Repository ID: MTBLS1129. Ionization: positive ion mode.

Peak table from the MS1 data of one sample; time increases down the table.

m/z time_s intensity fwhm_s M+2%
501.288 168 5.1e3 2 -
462.255 168 5.1e3 2 -
313.167 168 4.5e3 2 -
167.548 168 4.5e3 34 -
184.002 168 1.4e4 119 -
272.936 168 8.0e3 3 -
530.755 168 4.8e3 2 -
583.305 168 3.6e3 3 -
272.933 169 8.1e3 8 -
578.310 169 5.5e3 2 -
236.070 169 3.5e3 5 -
273.095 169 3.1e3 3 -
656.687 169 7.9e3 2 -
578.637 169 7.0e3 2 -
512.248 169 4.3e3 2 -
578.977 169 3.2e3 2 -
433.983 169 3.1e3 2 -
526.791 169 3.6e3 2 -
459.281 170 8.0e3 2 -
168.024 170 4.1e3 119 -
497.235 170 3.7e3 2 -
255.942 170 1.2e4 2 -
257.161 171 5.1e3 3 -
236.999 171 5.0e3 6 -
494.915 171 3.2e3 2 -
89.507 171 3.0e3 112 -
443.678 172 4.3e3 2 -
847.897 172 1.9e4 2 -
434.690 172 7.3e3 2 -
407.137 172 6.9e3 2 -
594.613 172 5.5e3 2 -
572.923 172 4.8e3 3 -
147.035 172 4.8e3 71 -
573.594 172 4.4e3 2 -
429.946 172 4.3e3 1 -
554.266 172 3.8e3 2 -
443.428 172 5.7e3 2 -
430.195 172 5.6e3 3 -
591.233 172 5.6e3 2 -
469.501 172 3.8e3 3 -
118.065 172 5.9e3 2 -
469.750 172 5.4e3 3 -
257.979 172 4.8e3 2 -
416.227 172 4.2e3 3 -
523.934 172 3.8e3 2 -
219.153 172 3.4e3 3 -
360.186 173 1.7e4 2 -
539.773 173 9.7e3 2 -
393.204 173 7.2e3 2 -
531.791 173 6.0e3 2 -
393.457 173 5.3e3 3 -
521.041 173 3.4e3 1 -
539.778 173 9.7e3 3 -
277.635 173 6.4e3 2 -
565.277 173 3.5e3 3 -
475.324 173 4.8e3 2 -
513.594 174 4.4e3 2 -
656.308 174 4.0e3 2 -
502.262 174 3.7e3 2 -
502.516 174 3.5e3 2 -
513.935 174 3.3e3 2 -
598.798 174 3.6e3 2 -
588.958 174 3.4e3 2 -
462.745 174 3.2e3 1 -
503.301 175 5.0e3 2 -
176.554 175 4.5e3 82 -
541.258 175 3.0e3 2 -
237.002 175 5.5e3 1 -
224.072 175 5.1e3 2 -
583.798 175 4.1e3 2 -
583.550 175 2.9e3 2 -
301.074 175 3.1e3 32 -
583.791 175 3.1e3 3 -
118.122 176 6.2e3 4 -
304.211 176 4.8e3 2 -
255.942 176 1.2e4 3 -
167.551 176 4.6e3 5 -
564.325 176 3.5e3 2 -
419.718 176 1.0e4 2 -
236.999 176 5.0e3 3 -
298.045 176 4.8e3 5 -
620.799 177 6.7e3 1 -
433.967 177 4.5e3 3 -
611.354 177 4.1e3 3 -
400.242 177 1.6e4 2 -
156.040 177 9.2e3 175 -
599.853 177 8.3e3 2 -
610.845 177 7.0e3 2 -
563.283 177 4.5e3 3 -
441.268 177 4.0e3 2 -
621.838 177 3.5e3 2 -
604.356 177 3.3e3 2 -
272.933 177 8.4e3 9 -
514.801 177 6.5e3 2 -
434.219 177 5.4e3 3 -
215.093 177 5.0e3 72 -
255.945 178 1.4e4 18 -
609.299 178 3.1e3 3 -
257.975 178 5.3e3 10 -
218.974 178 4.6e3 7 -
382.141 178 4.8e3 2 -
569.314 178 1.9e4 2 -
547.329 178 3.5e3 2 -
255.010 179 3.8e3 25 -
652.681 179 3.8e3 3 -
459.981 179 1.2e4 2 -
468.969 179 8.2e3 2 -
468.715 179 7.6e3 2 -
239.966 179 7.4e3 66 -
624.614 179 4.5e3 1 -
523.930 179 3.8e3 2 -
917.449 179 3.4e3 2 -
578.284 179 3.3e3 4 -
673.341 179 3.1e3 3 -
183.184 180 3.9e3 3 -
664.661 180 3.3e3 2 -
82.014 180 5.8e3 172 -
219.150 180 5.5e3 3 -
241.130 180 4.0e3 2 -
535.226 181 1.2e4 2 -
648.381 181 3.7e3 2 -
73.532 181 3.5e3 115 -
188.919 181 1.2e4 1 -
318.876 181 1.1e4 1 -
231.907 181 8.2e3 8 -
101.950 181 7.9e3 93 -
77.038 181 5.4e3 2 -
100.111 181 4.6e3 2 -
179.064 181 3.5e3 4 -
90.526 181 4.6e3 94 -
522.909 181 4.3e3 2 -
401.920 181 3.2e3 2 -
652.025 182 6.2e3 3 -
126.990 182 4.7e3 4 -
536.226 182 4.1e3 3 -
649.916 182 3.0e3 2 -
613.338 182 1.2e4 2 -
218.974 182 4.0e3 4 -
627.093 182 3.2e3 2 -
608.385 182 2.0e4 2 -
553.948 182 3.0e3 2 -
134.117 183 5.0e3 53 -
418.731 183 5.6e3 2 -
665.348 183 3.7e3 2 -
459.744 184 3.1e3 3 -
689.115 184 2.0e4 2 -
552.300 184 9.8e3 2 -
698.853 184 7.6e3 2 -
559.486 184 6.8e3 2 -
559.084 184 6.0e3 2 -
699.104 184 5.7e3 3 -
459.914 184 5.5e3 2 -
460.084 184 4.2e3 1 -
559.688 184 4.1e3 2 -
525.277 184 3.9e3 2 -
539.788 184 3.9e3 2 -
540.040 184 3.8e3 3 -
631.828 184 3.3e3 2 -
466.237 184 3.1e3 2 -
689.863 184 1.2e4 2 -
559.288 184 9.3e3 3 -
656.588 184 5.4e3 2 -
918.815 184 5.1e3 2 -
126.990 184 4.9e3 7 -
656.343 184 4.6e3 3 -
525.474 184 3.4e3 2 -
697.360 184 3.2e3 2 -
692.406 184 3.0e3 2 -
817.931 185 5.7e3 2 -
505.767 185 4.3e3 2 -
251.023 185 4.3e3 2 -
558.275 185 7.6e3 2 -
484.245 185 4.4e3 2 -
185.114 185 4.1e3 2 -
556.990 185 3.4e3 2 -
652.410 185 1.1e4 2 -
326.069 185 4.8e3 2 -
491.595 185 3.0e3 2 -
675.306 185 3.0e3 2 -
674.904 186 3.7e3 2 -
843.635 186 2.9e3 2 -
726.343 187 2.2e4 2 -
243.206 187 1.7e4 2 -
497.210 187 8.0e3 3 -
272.933 187 7.9e3 18 -
611.818 187 3.6e3 2 -
256.954 187 3.3e3 36 -
489.731 187 8.1e3 2 -
612.065 187 4.8e3 2 -
940.507 187 3.5e3 2 -
741.386 187 3.4e3 3 -
651.326 187 3.0e3 2 -
326.828 187 1.1e4 2 -
680.357 187 5.8e3 2 -
696.432 188 5.6e3 2 -
167.549 188 4.5e3 57 -
273.166 189 1.7e4 3 -
713.684 189 9.1e3 2 -
126.995 189 4.4e3 4 -
713.419 189 3.5e3 2 -
